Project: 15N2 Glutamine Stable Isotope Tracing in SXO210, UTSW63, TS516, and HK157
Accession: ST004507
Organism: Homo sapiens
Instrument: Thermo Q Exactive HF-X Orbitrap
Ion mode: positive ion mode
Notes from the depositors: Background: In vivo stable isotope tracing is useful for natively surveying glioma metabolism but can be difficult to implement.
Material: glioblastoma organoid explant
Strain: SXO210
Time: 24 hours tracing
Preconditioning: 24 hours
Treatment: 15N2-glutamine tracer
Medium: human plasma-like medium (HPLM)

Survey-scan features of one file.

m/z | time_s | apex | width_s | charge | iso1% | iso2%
454.241 | 156 | 2.2e6 | 41 | - | - | -
836.541 | 156 | 1.5e6 | 32 | - | - | -
304.289 | 157 | 2.1e6 | 9 | - | - | -
304.400 | 157 | 1.1e6 | 13 | 1 | 18 | -
227.624 | 158 | 1.0e7 | 8 | - | - | -
284.330 | 158 | 3.0e6 | 30 | 1 | 21 | -
304.313 | 158 | 1.4e6 | 15 | - | - | -
131.089 | 158 | 1.4e6 | 18 | - | - | -
112.087 | 158 | 9.3e5 | 83 | - | - | -
346.309 | 158 | 8.7e5 | 22 | - | - | -
304.290 | 159 | 2.2e6 | 15 | - | - | -
213.098 | 159 | 1.7e6 | 103 | - | - | -
234.076 | 162 | 1.1e6 | 56 | - | - | -
225.264 | 163 | 1.0e6 | 22 | - | - | -
171.148 | 164 | 1.9e6 | 116 | - | - | -
250.050 | 164 | 9.4e5 | 95 | - | - | -
202.179 | 165 | 2.4e6 | 42 | - | - | -
214.090 | 165 | 1.3e6 | 95 | - | - | -
123.055 | 178 | 3.1e6 | 10 | - | - | -
122.081 | 178 | 1.8e6 | 120 | - | - | -
134.081 | 179 | 2.2e6 | 21 | - | - | -
150.112 | 181 | 9.6e6 | 53 | - | - | -
86.096 | 181 | 5.1e6 | 5 | - | - | -
118.086 | 181 | 1.7e6 | 38 | - | - | -
106.086 | 182 | 1.1e6 | 23 | - | - | -
130.086 | 183 | 3.8e6 | 34 | - | - | -
171.112 | 183 | 2.1e6 | 18 | - | - | -
144.982 | 186 | 2.4e6 | 57 | - | - | -
270.315 | 190 | 3.9e6 | 65 | - | - | -
74.096 | 198 | 1.8e6 | 101 | - | - | -
88.076 | 200 | 5.3e6 | 90 | - | - | -
124.087 | 203 | 6.2e6 | 21 | - | - | -
123.055 | 207 | 3.9e6 | 9 | - | - | -
227.625 | 208 | 9.6e6 | 16 | - | - | -
166.097 | 208 | 1.5e6 | 54 | - | - | -
212.095 | 210 | 3.9e7 | 85 | - | - | -
124.087 | 210 | 7.8e6 | 11 | - | - | -
125.071 | 210 | 4.2e6 | 24 | 1 | 4 | -
83.060 | 210 | 3.7e6 | 15 | - | - | -
171.112 | 210 | 2.3e6 | 13 | - | - | -
230.139 | 210 | 2.1e6 | 50 | - | - | -
79.990 | 210 | 1.9e6 | 54 | - | - | -
348.325 | 210 | 1.9e6 | 57 | 1 | 21 | -
226.180 | 210 | 1.6e6 | 10 | 1 | 11 | -
86.096 | 210 | 1.1e6 | 7 | - | - | -
146.980 | 210 | 1.0e6 | 85 | - | - | -
171.112 | 215 | 2.4e6 | 6 | - | - | -
134.081 | 215 | 1.9e6 | 19 | 1 | 5 | -
122.081 | 219 | 1.4e6 | 21 | - | - | -
171.112 | 220 | 2.3e6 | 15 | - | - | -
227.123 | 222 | 9.0e7 | 19 | 2 | 28 | -
302.196 | 222 | 1.9e7 | 14 | 1 | 9 | 1
453.239 | 224 | 2.2e7 | 19 | 1 | 20 | 3
235.120 | 228 | 1.3e6 | 16 | - | - | -
247.166 | 229 | 3.2e6 | 31 | - | - | -
144.982 | 230 | 2.1e6 | 24 | 1 | 4 | -
171.149 | 234 | 3.9e6 | 29 | - | - | -
239.175 | 234 | 1.1e6 | 14 | 1 | 10 | -
118.086 | 236 | 4.5e6 | 15 | - | - | -
83.060 | 236 | 4.2e6 | 14 | - | - | -
150.112 | 239 | 1.4e7 | 12 | - | - | -
320.294 | 239 | 2.8e6 | 29 | 1 | 17 | -
118.086 | 240 | 6.8e6 | 5 | - | - | -
83.060 | 240 | 4.4e6 | 9 | - | - | -
150.112 | 245 | 1.9e7 | 6 | 1 | 3 | -
118.123 | 245 | 1.2e7 | 8 | - | - | -
118.086 | 247 | 7.9e6 | 7 | - | - | -
171.112 | 247 | 2.1e6 | 17 | - | - | -
118.123 | 251 | 1.3e7 | 9 | 1 | 3 | -
118.086 | 252 | 8.9e6 | 13 | - | - | -
164.092 | 252 | 3.8e6 | 9 | 1 | 4 | -
144.982 | 252 | 1.1e6 | 14 | - | - | -
74.096 | 254 | 1.4e6 | 7 | - | - | -
150.112 | 261 | 1.3e7 | 12 | - | - | -
95.060 | 261 | 2.4e6 | 9 | - | - | -
74.096 | 261 | 1.7e6 | 14 | - | - | -
86.096 | 264 | 3.6e6 | 6 | - | - | -
134.117 | 266 | 4.0e7 | 5 | 1 | 7 | -
136.062 | 268 | 4.8e6 | 5 | - | - | -
83.060 | 268 | 4.6e6 | 20 | - | - | -
144.982 | 268 | 1.1e6 | 9 | - | - | -
134.117 | 270 | 5.4e7 | 7 | 1 | 0 | -
86.096 | 270 | 5.7e6 | 9 | 1 | 3 | -
88.076 | 270 | 2.8e6 | 34 | - | - | -
150.112 | 271 | 9.8e6 | 9 | - | - | -
268.103 | 272 | 4.1e6 | 12 | 1 | 6 | -
134.117 | 274 | 3.2e7 | 6 | - | - | -
74.096 | 274 | 1.7e6 | 6 | - | - | -
118.086 | 275 | 1.0e7 | 16 | - | - | -
83.060 | 275 | 4.7e6 | 6 | - | - | -
114.066 | 277 | 6.4e6 | 3 | - | - | -
460.215 | 277 | 1.4e6 | 12 | 1 | 16 | 3
125.071 | 277 | 1.1e6 | 15 | - | - | -
114.066 | 280 | 2.3e7 | 3 | 1 | 3 | -
218.138 | 280 | 4.6e6 | 10 | 1 | 5 | -
144.982 | 280 | 1.1e6 | 15 | - | - | -
316.174 | 281 | 2.1e6 | 10 | 1 | 12 | -
86.096 | 281 | 1.3e6 | 9 | - | - | -
114.066 | 282 | 3.6e7 | 5 | 1 | 2 | -
118.086 | 282 | 1.1e7 | 13 | - | - | -
